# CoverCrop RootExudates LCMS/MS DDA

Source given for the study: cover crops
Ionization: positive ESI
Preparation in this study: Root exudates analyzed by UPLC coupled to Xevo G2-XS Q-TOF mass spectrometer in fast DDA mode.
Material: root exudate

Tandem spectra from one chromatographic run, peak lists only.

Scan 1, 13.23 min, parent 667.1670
<pre>
341.0151   9999
341.0305   3608
342.0124   3015
429.0884   2834
281.0507   2558
355.0677   2558
429.1052   1675
430.0793   1627
221.0836   1376
207.0321   1096
480.4535   1077
320.1701   1005
645.3931   789
269.1894   742
</pre>

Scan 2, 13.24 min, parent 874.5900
<pre>
874.5922   9999
380.8175   378
740.5739   324
836.3971   313
233.1788   302
852.9949   281
866.6450   281
171.1391   270
424.6643   270
457.1869   270
828.5994   270
591.3611   259
329.2344   248
485.8026   248
</pre>

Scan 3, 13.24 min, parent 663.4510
<pre>
663.4524   9999
393.3730   986
623.4053   928
274.8776   923
255.1516   818
617.3218   755
173.1034   692
615.8341   692
635.0980   692
117.0934   629
165.0948   566
552.3536   566
593.5388   524
377.2596   503
</pre>

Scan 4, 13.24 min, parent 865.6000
<pre>
266.1892   9999
447.3138   9048
244.1655   5954
231.1538   5000
756.4983   4880
211.1129   3809
172.1088   3572
175.1362   3333
753.0576   2977
187.1135   2857
233.1721   2857
461.9078   2857
751.0056   2857
767.5126   2857
</pre>

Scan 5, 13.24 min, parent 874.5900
<pre>
874.5945   9999
706.4333   539
870.8205   385
233.1221   355
750.5016   324
507.3603   231
788.1716   231
331.2554   216
281.0638   208
839.5634   177
575.5004   170
685.4940   162
708.1232   162
355.0664   154
</pre>

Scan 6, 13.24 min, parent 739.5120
<pre>
297.2287   9999
175.1423   8139
210.1487   7122
563.3940   6275
175.0757   5766
244.1659   5254
642.5248   5254
607.4293   4406
445.2079   4239
133.0934   4070
227.2108   4070
566.4838   3900
197.1163   3731
373.7234   3731
</pre>

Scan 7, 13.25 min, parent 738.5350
<pre>
665.4580   9999
317.1365   9660
696.6034   9660
117.0925   7285
157.1063   7285
292.1624   6946
215.1452   5255
608.4100   4913
422.1299   4744
670.4500   4574
697.4974   4407
175.1282   3729
244.1620   3729
594.8971   3729
</pre>

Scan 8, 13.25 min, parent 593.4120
<pre>
310.3088   9999
327.3351   9847
336.1754   8307
576.4104   7850
309.3332   7385
421.2539   6771
105.0766   5540
111.1103   4771
211.1492   4771
328.3411   4618
378.2767   4618
552.3549   4618
245.2209   4462
419.3181   4462
</pre>

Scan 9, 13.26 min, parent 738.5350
<pre>
186.1279   9999
723.5209   2676
489.2553   2112
117.0934   1831
205.1128   1761
215.1295   1690
713.1136   1690
579.4012   1620
283.2651   1478
423.3184   1478
702.3530   1478
244.1663   1408
404.2622   1408
418.8504   1408
</pre>

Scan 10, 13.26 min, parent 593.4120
<pre>
309.3226   9999
409.2960   9345
327.3438   6941
531.4608   5486
310.3200   4995
405.3071   4247
423.3227   3982
547.4699   3806
534.3782   3718
257.2341   3628
311.3152   3628
347.2748   3628
391.2866   3540
423.3064   3540
</pre>

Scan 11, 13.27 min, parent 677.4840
<pre>
539.2568   9999
291.2283   9837
474.8044   6610
592.4818   5161
636.3893   5161
172.8497   4838
400.1683   4838
655.3881   4838
367.2868   4676
165.0965   4355
297.2689   4193
636.9869   4193
660.4819   4193
101.0637   3872
</pre>

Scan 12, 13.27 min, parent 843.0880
<pre>
425.3226   9999
760.9712   8144
675.9482   6493
588.3885   5566
235.1717   4331
592.9194   3918
215.1532   3813
421.2469   3608
275.9200   2990
214.1383   2885
407.3003   2885
186.1316   2783
391.3005   2680
424.3167   2680
</pre>

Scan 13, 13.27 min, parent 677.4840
<pre>
677.4754   9999
636.3963   984
399.3579   836
654.7755   817
573.6150   724
275.1780   557
388.2262   501
575.0992   483
424.0715   464
485.4813   464
660.6190   464
535.0524   446
636.3532   446
101.0630   427
</pre>

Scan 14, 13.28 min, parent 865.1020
<pre>
215.1432   9999
622.8481   6767
117.0926   5222
779.0198   4902
211.0384   4316
300.0323   4316
387.2304   4021
99.0854   3824
313.2104   3628
237.1627   3529
288.2036   3529
293.2204   3432
513.8762   3236
101.1057   3137
</pre>

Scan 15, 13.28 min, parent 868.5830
<pre>
868.5801   9999
117.1048   1564
139.1531   583
173.1229   456
715.4536   398
826.5486   359
369.3759   243
679.5868   243
677.4508   223
851.7307   223
115.0727   204
124.1218   204
546.9733   204
573.0924   194
</pre>

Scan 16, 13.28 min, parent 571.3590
<pre>
571.3669   9999
133.0877   1774
535.5330   1774
205.1530   1427
539.3156   1168
553.4349   1124
313.2679   1081
533.3836   1081
190.1245   1038
342.7469   1038
157.1178   995
529.3818   995
89.0627   908
177.1112   908
</pre>

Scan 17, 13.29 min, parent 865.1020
<pre>
865.1096   9999
331.2333   6969
209.1425   5371
528.3528   4702
857.5928   4702
593.3866   3694
117.0913   3494
230.1370   2854
289.1869   2854
333.1924   2602
795.5073   2602
477.2997   2519
153.1728   2434
227.1989   2434
</pre>

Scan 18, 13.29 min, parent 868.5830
<pre>
868.5846   9999
349.7652   563
389.3125   517
796.5068   414
311.3289   402
807.6290   356
742.4460   345
484.9122   333
205.1536   299
427.2872   287
121.1023   276
203.1397   264
388.2693   241
277.2222   230
</pre>

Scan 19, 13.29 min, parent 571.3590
<pre>
552.6721   9999
515.5663   9033
133.0989   7421
325.3107   6939
488.3387   5486
274.0205   4680
543.0182   4680
480.9847   4357
209.1853   4194
225.1322   4194
521.8730   4034
117.0923   3872
133.0809   3711
445.2819   3549
</pre>

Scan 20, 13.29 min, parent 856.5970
<pre>
856.5964   9999
281.1901   7153
560.4033   6828
170.0949   6013
101.0909   5364
554.3587   4065
79.0538   3901
246.1297   3576
797.4976   3576
797.6973   3576
822.5483   3576
215.1425   3414
478.0232   3414
699.9185   3414
</pre>

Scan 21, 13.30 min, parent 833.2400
<pre>
355.0742   9999
356.0756   3110
833.2332   3042
221.0863   2834
357.0692   2695
281.0534   2263
429.0979   2107
504.1127   1296
663.4143   1123
59.0516   1057
283.0513   950
424.3051   812
429.0740   778
523.4146   622
</pre>

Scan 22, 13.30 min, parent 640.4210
<pre>
281.1951   9999
640.4252   5742
282.1955   5371
281.1746   1979
212.1223   1974
427.2752   1770
600.3781   1565
280.1818   1498
211.1069   1327
532.8613   1225
362.2623   1089
256.1419   953
211.1180   885
409.2445   851
</pre>

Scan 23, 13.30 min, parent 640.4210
<pre>
281.1888   9999
282.1992   3542
640.4170   2959
211.1193   1562
196.1462   1198
600.4476   1094
624.4938   964
600.3660   834
343.2252   807
542.4951   781
600.9565   756
299.2104   748
388.4554   729
631.8711   729
</pre>

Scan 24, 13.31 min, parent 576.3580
<pre>
525.4641   9999
283.9576   6823
390.3085   6668
157.1274   6507
517.4388   5875
309.2799   5238
123.1247   4761
307.2072   4603
282.1960   4445
310.2131   4285
535.0933   4285
97.1061   4127
542.4144   4127
186.1228   3492
</pre>

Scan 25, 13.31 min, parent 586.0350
<pre>
235.2060   9999
545.4279   7777
349.2752   7594
558.3400   7405
568.4716   5738
191.1782   5183
229.1393   5183
540.4472   4627
175.1391   4258
317.1876   4258
505.3286   3888
583.3280   3888
375.9268   3702
231.0992   3519
</pre>

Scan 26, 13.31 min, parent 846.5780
<pre>
846.5726   9999
117.0900   651
440.3245   373
541.3996   354
347.2399   258
115.0739   251
678.4482   251
182.1199   213
472.2794   200
452.8309   193
685.5325   180
328.7577   174
557.3474   174
185.1260   167
</pre>

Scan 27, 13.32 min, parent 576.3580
<pre>
356.1017   9999
559.3702   9611
332.1980   9423
282.2840   6919
194.0884   5578
545.4202   5578
549.4417   5000
480.4152   4423
272.1735   4230
235.1602   4038
488.2708   4038
184.1105   3653
495.3155   3653
200.1029   3460
</pre>

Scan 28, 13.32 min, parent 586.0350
<pre>
123.1182   9999
545.3631   9999
527.4649   9113
495.2686   8530
547.4467   8530
445.8416   7941
249.2344   7643
243.1664   7352
487.3140   7352
569.4567   6763
526.3694   6466
289.2003   6174
545.1852   6174
283.2657   5880
</pre>

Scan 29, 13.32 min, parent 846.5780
<pre>
846.5764   9999
117.0882   1027
481.8609   543
173.1145   475
336.7487   426
802.5223   388
101.1000   339
178.0200   320
249.0674   310
626.9664   310
307.7288   281
157.1232   271
454.1706   271
811.4442   271
</pre>

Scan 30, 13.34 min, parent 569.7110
<pre>
177.1181   9999
381.3557   5811
133.0859   5639
270.2505   3590
133.0929   3504
183.1785   3419
278.1898   3333
282.2545   3076
390.2508   2820
488.3138   2734
228.0608   2565
229.0841   2565
450.2794   2565
542.1210   2223
</pre>

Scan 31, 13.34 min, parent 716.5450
<pre>
153.1283   9999
171.1369   8632
143.1065   3838
313.2390   2553
171.1475   2522
341.2712   2344
172.1382   1719
175.1386   1660
125.0976   1625
233.1857   1504
186.1209   1484
157.1022   1426
295.2313   1161
117.0876   1152
</pre>

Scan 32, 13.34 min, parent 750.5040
<pre>
750.5070   9999
341.2869   579
325.2837   495
317.2278   438
514.1815   345
687.3317   317
297.1903   280
587.4078   280
458.4333   271
639.4849   261
710.4590   261
687.6048   243
687.5400   233
713.5519   233
</pre>

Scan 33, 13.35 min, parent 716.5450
<pre>
153.1312   9999
171.1386   9242
143.1057   4453
313.2458   4055
171.1492   3488
606.7459   3286
117.0941   3003
341.2739   2741
359.2787   1971
157.1006   1835
313.2076   1586
279.1834   1518
145.1116   1405
81.0293   1382
</pre>

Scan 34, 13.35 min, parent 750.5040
<pre>
750.5115   9999
173.1225   391
608.4158   263
722.1344   239
238.1863   231
705.4282   231
137.1296   223
709.3709   223
175.1382   215
692.5510   207
639.4676   191
653.5853   191
318.2477   183
391.1071   167
</pre>

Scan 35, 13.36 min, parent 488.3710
<pre>
327.2518   9999
488.3686   3733
328.2573   2192
99.1176   734
127.1145   459
215.0663   443
288.2036   421
99.1254   318
273.0788   238
328.8325   238
127.1078   216
348.3045   216
57.0699   205
315.2085   205
</pre>

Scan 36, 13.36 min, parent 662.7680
<pre>
551.3411   9999
608.3850   8624
294.1910   6776
389.2567   6776
429.3786   5543
572.4990   5238
117.0912   5081
278.1857   5081
588.4959   5081
96.0897   4005
166.0970   4005
579.5289   4005
485.4253   3850
249.2211   3695
</pre>

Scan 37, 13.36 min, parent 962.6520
<pre>
946.1152   9999
910.6971   5349
493.3520   3763
491.3722   3070
251.1985   2772
780.0335   2772
101.0980   2575
356.2089   2575
285.1894   2476
511.1553   2476
694.1486   2377
728.4922   2377
375.1421   2178
830.6224   1981
</pre>

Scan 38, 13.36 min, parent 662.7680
<pre>
551.3342   9999
650.7947   8596
404.2471   7188
576.4967   6490
623.3779   6140
437.3145   5262
255.1425   5087
363.1901   5087
607.3713   4910
313.2089   4735
228.1463   4385
299.2342   4385
495.2755   4385
591.3034   4385
</pre>

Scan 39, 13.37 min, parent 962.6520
<pre>
962.6594   9999
493.3607   1142
660.4689   925
237.1628   827
268.8897   768
691.4691   729
855.8009   552
832.5507   512
342.0210   473
398.1724   453
923.5081   433
526.3908   414
668.5535   394
673.5886   394
</pre>

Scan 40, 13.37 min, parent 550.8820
<pre>
91.0549   9999
157.1320   9999
451.2956   9557
225.0976   9333
351.1803   7560
280.3099   6888
111.1183   6670
144.1074   6001
505.3959   5777
342.2498   5556
533.4763   5335
115.1080   4891
265.1705   4891
495.2694   4891
</pre>

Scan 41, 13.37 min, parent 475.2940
<pre>
281.1950   9999
211.1114   9480
282.1973   4307
225.1287   2736
363.1909   2080
194.1676   1897
211.1218   1826
307.1248   1532
281.2151   1277
447.2719   1131
240.2730   949
462.3635   912
323.1420   876
364.1661   803
</pre>

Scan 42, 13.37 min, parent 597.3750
<pre>
283.2031   9999
281.1942   6073
283.2167   4267
282.1938   2009
133.0827   1681
122.1055   1541
375.2099   1495
267.1415   1448
487.4286   1354
498.3850   1261
343.2332   1215
271.1176   1074
579.3718   1074
284.1787   1028
</pre>

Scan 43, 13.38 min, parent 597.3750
<pre>
283.2029   9999
186.1287   8997
281.1917   5210
283.2157   4681
177.1174   4357
211.1181   4168
395.1648   3693
197.0908   3410
385.2078   2936
158.9185   2653
297.1783   2557
298.1912   2464
103.0738   2368
320.6960   2368
</pre>

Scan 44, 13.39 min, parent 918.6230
<pre>
918.6285   9999
670.5192   753
111.0877   633
582.4523   582
255.1185   496
868.0563   479
624.9576   428
141.0524   411
281.2047   377
702.5172   359
436.2182   342
859.7418   342
253.2158   308
465.3315   308
</pre>

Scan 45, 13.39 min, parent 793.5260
<pre>
371.8021   9999
117.1029   8627
684.7420   5616
157.0907   4521
597.4252   4109
283.2561   3151
291.2245   3151
394.1142   3013
456.2296   3013
553.7750   3013
785.9051   3013
127.1505   2877
207.1426   2877
562.4044   2739
</pre>

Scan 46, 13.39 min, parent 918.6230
<pre>
918.6229   9999
850.5826   421
745.9932   409
290.1973   349
227.2019   325
663.2704   325
175.1336   288
864.7934   276
259.0819   240
559.6327   240
701.4409   240
885.0488   228
323.2149   216
</pre>

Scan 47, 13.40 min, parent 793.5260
<pre>
793.5212   9999
772.5539   2001
413.3466   1766
665.4427   1491
101.0579   1413
767.9989   1374
233.1738   1177
730.9905   1177
593.3707   1060
651.9144   1060
583.7527   1020
611.7064   1020
730.5253   1020
551.5048   981
</pre>

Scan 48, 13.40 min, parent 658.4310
<pre>
297.1836   9999
297.1944   4106
298.1933   2561
269.1889   1542
331.1845   1354
331.1966   1192
321.3504   1049
280.1877   933
269.2097   842
459.2768   720
658.4232   694
89.0616   674
313.1870   557
205.1927   505
</pre>

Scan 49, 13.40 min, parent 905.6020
<pre>
905.6080   9999
116.1112   337
289.2096   296
716.5399   182
310.1961   175
345.2154   175
560.8771   168
433.2793   162
291.2313   155
818.2282   155
746.5538   142
856.9872   142
877.5652   142
270.7051   135
</pre>

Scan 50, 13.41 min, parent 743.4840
<pre>
743.4880   9999
715.4692   7540
175.1349   5824
508.4149   5366
683.6602   4567
503.3647   4341
684.6510   4112
99.0841   3770
117.0939   3770
228.1358   3770
255.1637   3654
349.2654   3425
607.6343   3425
681.4548   3198
</pre>

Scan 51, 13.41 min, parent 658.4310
<pre>
297.1876   9999
331.1931   3049
269.1916   2810
89.0638   1852
133.0908   1771
298.1839   1050
332.1948   933
313.1805   759
187.1159   690
251.1791   652
270.1791   626
280.1769   613
298.1974   602
459.2828   599
</pre>

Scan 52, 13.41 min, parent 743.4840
<pre>
709.5548   9999
737.5291   8677
175.1515   6913
250.1836   4851
316.3545   4851
463.3956   4413
665.9337   4413
671.3801   3529
715.5621   3529
739.1501   3529
117.0934   3382
656.5579   3382
425.3493   3235
295.1713   3089
</pre>

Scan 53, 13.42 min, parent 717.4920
<pre>
717.4934   9999
389.2627   6822
175.1460   4231
341.2037   4026
680.4951   3548
291.2214   3411
556.5217   3411
273.2004   3138
445.2843   3138
679.4677   2762
255.1692   2388
87.0764   2047
186.1219   2047
506.3271   1774
</pre>

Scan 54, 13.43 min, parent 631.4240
<pre>
631.4154   9999
197.1117   3584
591.3811   3340
613.4702   3012
327.2077   2932
410.3198   2688
117.0881   2524
504.3123   2280
447.2942   2198
138.1311   2118
373.3279   2118
318.1703   1954
327.2521   1954
573.5223   1954
</pre>

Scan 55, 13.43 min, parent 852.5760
<pre>
852.5781   9999
117.0952   249
213.1182   155
239.1691   147
575.4794   123
725.8975   102
812.9608   98
492.3726   94
661.4373   94
249.1803   90
349.2620   90
371.0917   90
574.5220   90
845.0774   90
</pre>

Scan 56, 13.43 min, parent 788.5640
<pre>
788.5748   9999
346.1328   1183
544.4434   1102
735.8406   980
297.2349   837
771.5431   837
519.4457   796
175.1381   776
233.1734   776
81.0735   755
186.1286   735
656.5135   735
745.4980   653
639.8833   633
</pre>

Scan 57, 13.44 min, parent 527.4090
<pre>
191.1829   9999
133.0865   9113
88.0764   4867
211.1763   4073
141.0574   2920
518.7347   2743
487.4628   2478
233.0678   2212
116.0380   2125
166.1535   2125
201.1732   2125
281.1091   2037
338.2765   1948
428.3652   1859
</pre>

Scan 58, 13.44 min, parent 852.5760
<pre>
852.5748   9999
469.7896   319
194.1260   213
691.0583   207
311.1548   197
715.3406   186
280.1820   175
400.1230   159
217.1605   149
839.2817   149
356.0779   143
649.4205   133
819.5282   133
323.1806   122
</pre>

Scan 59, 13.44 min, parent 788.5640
<pre>
788.5704   9999
139.1198   881
157.1230   837
460.9160   565
143.1058   522
637.2646   500
721.8218   456
523.3965   424
153.1160   402
610.0734   381
215.1543   370
721.4025   359
771.5990   348
262.2007   337
</pre>

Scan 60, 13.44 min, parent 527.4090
<pre>
487.3334   9999
343.3047   7039
365.3981   7039
315.2547   6114
244.2265   5000
133.0862   4444
160.0829   4444
411.4913   4444
240.1521   3888
152.0998   3706
284.2997   3706
445.7827   3706
144.0681   3519
349.3445   3519
</pre>

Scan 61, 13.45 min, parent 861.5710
<pre>
861.5717   9999
798.1330   436
253.1846   293
283.7165   240
174.1219   222
231.1694   222
673.4595   222
194.1192   213
234.1798   213
577.5992   213
193.1127   205
827.5833   187
175.1282   178
441.2906   178
</pre>

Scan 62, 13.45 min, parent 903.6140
<pre>
903.6175   9999
297.2912   1089
592.8199   540
843.5422   458
342.2874   438
804.7830   387
283.1693   356
323.2112   326
808.6000   316
861.5800   305
341.2887   285
417.2432   285
876.5893   285
299.2148   265
</pre>

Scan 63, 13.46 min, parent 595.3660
<pre>
532.4938   9999
275.2738   8818
297.1899   8585
578.4874   7458
299.1505   7054
279.1678   5682
223.1549   5486
267.1868   5486
149.1371   5095
312.3165   5095
533.5035   4900
210.1645   4704
239.2400   4704
359.1990   4509
</pre>

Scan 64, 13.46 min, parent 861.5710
<pre>
861.5685   9999
153.1368   1618
429.3130   1037
800.6112   709
262.1316   683
458.2899   658
780.9351   658
579.1114   557
175.1303   506
289.1941   506
393.2834   506
441.2940   506
452.8256   506
494.8443   506
</pre>

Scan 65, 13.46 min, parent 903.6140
<pre>
903.6069   9999
785.7481   426
888.1537   376
156.1823   347
233.1794   257
844.8333   257
201.1064   247
443.1570   247
653.1107   247
324.2653   238
424.3103   238
439.3157   238
306.2213   228
547.3653   228
</pre>

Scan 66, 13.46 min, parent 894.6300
<pre>
894.6223   9999
273.1817   1085
635.4340   1058
151.0866   953
123.0800   873
669.3380   873
241.1478   820
427.3486   767
583.1868   715
821.4165   715
481.3855   688
116.0803   662
249.1937   662
99.0808   635
</pre>

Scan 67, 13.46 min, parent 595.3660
<pre>
311.3176   9999
147.1166   8489
281.1831   7387
495.2534   7357
322.2884   7167
477.3274   6602
497.4202   5848
163.1116   5470
281.1929   5254
142.0926   4902
440.3298   4902
183.2108   4525
309.1479   4525
577.3937   4525
</pre>

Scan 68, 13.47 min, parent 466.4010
<pre>
210.1496   9999
128.0726   7172
111.0440   2502
124.0827   1860
182.1549   1858
100.0750   1750
210.1704   1455
100.1136   1315
110.0596   1148
211.1489   893
183.1576   783
124.0706   699
109.0985   671
129.0540   671
</pre>

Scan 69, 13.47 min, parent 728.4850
<pre>
728.4943   9999
186.1232   927
89.0640   481
722.6068   368
694.6157   304
175.1273   241
233.1756   241
203.1273   233
180.0801   191
511.3963   191
644.3744   191
653.7611   191
254.1826   184
101.0579   170
</pre>

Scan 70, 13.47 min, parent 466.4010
<pre>
210.1483   9999
210.1559   4194
128.0699   2893
182.1550   1793
211.1519   978
100.0776   806
224.1701   701
152.0426   455
183.1588   449
228.1698   431
111.0424   406
225.1811   369
225.1617   301
100.0696   240
</pre>

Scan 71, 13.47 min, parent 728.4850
<pre>
728.4924   9999
560.4365   658
124.0835   354
455.3902   311
99.0816   289
208.1424   275
297.1908   253
523.4286   238
448.3113   217
656.4816   202
141.0852   195
281.2772   195
310.2119   195
640.4429   188
</pre>

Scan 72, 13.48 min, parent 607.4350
<pre>
391.2870   9999
517.8408   5271
151.1508   4573
211.1110   4339
495.2765   4030
392.2588   3953
373.2541   3410
395.2781   3362
409.2912   3334
370.3140   3022
125.1345   2712
327.0400   2712
434.3450   2636
410.2982   2325
</pre>

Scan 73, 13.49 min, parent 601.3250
<pre>
518.3512   9999
199.1758   4458
171.1345   3076
302.1928   2538
156.0854   2460
153.1729   2383
276.2285   2306
291.1625   1999
118.0998   1922
223.1087   1922
560.5066   1845
458.3213   1768
518.4748   1768
203.1480   1692
</pre>

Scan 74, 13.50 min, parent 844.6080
<pre>
844.6110   9999
527.3620   2451
115.0764   1516
269.1927   1516
327.2484   1375
59.0508   1164
334.2050   1164
618.5927   882
808.6558   846
812.2224   811
439.0804   776
764.0228   776
827.5906   776
187.1098   740
</pre>

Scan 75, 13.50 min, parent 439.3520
<pre>
133.0905   9999
107.0917   7359
275.2828   4737
346.2495   4212
399.3835   3816
392.2200   3683
137.1342   3554
147.1164   3421
192.1813   3421
179.1863   3158
399.3246   3027
123.0767   2895
157.1397   2895
89.0569   2764
</pre>

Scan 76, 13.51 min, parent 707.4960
<pre>
707.5042   9999
663.4573   506
519.3674   326
353.2414   192
363.2529   180
281.1899   171
313.2198   159
691.4649   146
551.3503   130
349.2392   125
368.2516   125
582.7676   125
564.3536   121
108.0883   117
</pre>

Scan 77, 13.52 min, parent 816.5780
<pre>
327.2562   9999
527.3690   8798
528.3622   4565
799.5846   2373
328.2545   1329
324.2724   1200
174.1311   1173
655.4043   1173
175.1373   1091
816.5663   1091
799.4838   1064
255.2043   928
800.0607   900
111.0481   791
</pre>

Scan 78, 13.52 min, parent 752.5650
<pre>
227.2015   9999
228.2038   754
233.1730   594
175.1328   519
117.0917   518
</pre>

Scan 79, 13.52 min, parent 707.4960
<pre>
607.3976   9999
663.4442   9844
551.3392   8587
227.1989   7884
547.4014   7884
363.2595   6707
610.4294   6707
411.2291   6472
101.0613   4588
273.1846   4002
537.3923   3882
587.3456   3882
603.4244   3882
474.0917   3647
</pre>

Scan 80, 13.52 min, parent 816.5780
<pre>
527.3576   9999
327.2505   9701
528.3567   2654
527.3773   2519
800.6531   1366
328.2655   1304
328.2532   1284
401.2202   1169
255.1889   917
529.2612   734
175.1387   652
88.0726   632
181.1559   632
231.1605   530
</pre>

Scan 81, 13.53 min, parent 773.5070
<pre>
773.5132   9999
309.2153   1409
756.6961   1146
709.4967   898
233.1681   690
465.3525   539
284.2103   456
349.2726   456
674.5246   456
477.1482   401
101.0973   387
262.1968   387
391.3666   359
395.7599   345
</pre>

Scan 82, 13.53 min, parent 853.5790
<pre>
853.5837   9999
147.1084   555
731.6288   314
768.5262   285
491.3839   278
461.4788   256
807.7621   256
598.4039   241
774.5187   234
167.1081   205
534.4307   168
600.5167   161
175.1273   153
265.2508   153
</pre>

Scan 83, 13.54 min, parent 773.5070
<pre>
677.4829   9999
507.2262   6963
117.0949   6424
693.4556   6246
270.7081   6068
685.3919   6068
675.5145   5890
738.1119   5890
633.3635   5712
175.1349   5000
183.0616   4639
352.3206   4639
711.5476   4639
115.0737   4463
</pre>

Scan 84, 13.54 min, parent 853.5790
<pre>
853.5735   9999
235.1490   517
615.4825   469
713.3923   469
282.2027   345
672.6054   268
117.0496   239
389.1909   230
412.7900   230
753.8678   230
835.8157   230
476.3492   211
539.1575   211
600.4822   211
</pre>

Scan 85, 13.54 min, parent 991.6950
<pre>
991.6921   9999
625.4399   2197
395.3004   1465
416.2532   1338
871.1220   860
275.1764   828
874.6722   828
698.9509   701
453.3038   669
929.6990   669
321.2413   637
973.1133   637
264.1888   605
322.2654   605
</pre>

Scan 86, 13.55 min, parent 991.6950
<pre>
991.6988   9999
750.8436   1927
929.6572   1458
712.3767   1354
773.4803   1354
247.2063   1302
628.4996   1250
659.1161   1250
712.5796   1145
442.3170   1094
478.7899   1094
174.8846   1041
435.1916   1041
547.3832   1041
</pre>

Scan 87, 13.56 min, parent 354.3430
<pre>
114.0960   9999
103.0795   7397
137.1362   6711
291.1207   3699
103.0689   3562
206.0950   3425
221.1523   3425
227.1279   3288
257.1923   3288
103.0581   3152
122.0955   3152
189.0417   3012
189.1631   2875
108.9596   2740
</pre>

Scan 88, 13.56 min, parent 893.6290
<pre>
875.5769   9999
117.0934   8573
651.6006   6735
445.1960   6122
157.0954   5919
829.4591   5716
302.2172   5103
872.5566   5103
239.1571   4899
458.3881   4899
315.2520   4693
432.3109   4693
795.5624   4693
99.0838   4490
</pre>

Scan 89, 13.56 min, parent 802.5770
<pre>
802.5865   9999
677.4783   2374
219.1730   979
220.1697   797
678.4813   748
175.1327   683
353.2070   488
785.6789   488
723.4128   439
787.1692   423
101.0659   406
447.3014   406
455.3286   406
127.0794   390
</pre>

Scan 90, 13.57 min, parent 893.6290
<pre>
893.6179   9999
267.1678   1005
151.0876   754
130.0685   484
809.5560   484
214.1312   467
485.2448   467
657.6559   467
858.7854   449
301.1956   431
101.0630   413
501.3708   413
582.3859   413
453.2712   395
</pre>

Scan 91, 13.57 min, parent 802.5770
<pre>
802.5845   9999
677.4888   2030
125.0996   1037
797.0056   1037
678.4844   1014
313.1812   816
595.2969   794
721.4756   794
475.3262   705
175.1390   684
767.6028   662
677.4687   602
296.2966   596
510.5438   573
</pre>
